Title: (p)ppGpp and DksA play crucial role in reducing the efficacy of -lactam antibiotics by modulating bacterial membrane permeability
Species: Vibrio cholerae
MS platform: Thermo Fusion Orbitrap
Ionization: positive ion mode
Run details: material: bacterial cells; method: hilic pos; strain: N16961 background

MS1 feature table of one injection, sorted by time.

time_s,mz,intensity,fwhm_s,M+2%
326,553.0462,2.8e4,5,-
326,528.7933,2.7e4,20,-
326,544.7673,2.6e4,21,-
326,680.9085,2.5e4,5,-
326,604.7232,2.2e4,21,-
326,269.1608,2.1e4,11,-
326,664.9346,2.1e4,11,-
326,548.7619,2.0e4,20,-
326,474.8296,1.9e4,11,-
326,189.1234,1.8e4,11,-
326,620.6970,1.8e4,21,-
326,532.7880,1.7e4,9,-
326,606.7205,1.7e4,20,-
326,622.6945,1.6e4,20,-
326,423.9212,1.5e4,11,-
326,458.8554,1.5e4,18,-
326,694.6297,1.4e4,20,-
326,682.9058,1.4e4,18,-
326,608.9734,1.3e4,16,-
326,756.8383,1.3e4,9,-
326,438.8868,1.3e4,9,-
326,358.9373,1.3e4,9,-
326,618.7000,1.2e4,9,-
326,291.0216,1.2e4,18,-
326,440.8840,1.1e4,20,-
326,514.8166,1.0e4,18,-
326,407.9472,9.8e3,18,-
326,432.8699,8.6e3,16,-
326,123.0918,8.5e3,168,-
326,770.5595,8.4e3,20,-
326,374.2287,8.3e3,7,-
326,682.6503,7.0e3,18,-
326,73.0762,6.8e3,68,-
326,260.1857,6.7e3,7,-
326,131.1180,6.3e3,52,-
326,698.6241,6.1e3,16,-
326,409.2717,5.5e3,16,-
328,199.1805,4.5e4,285,-
328,530.7906,3.1e4,21,-
328,517.1432,1.9e4,9,-
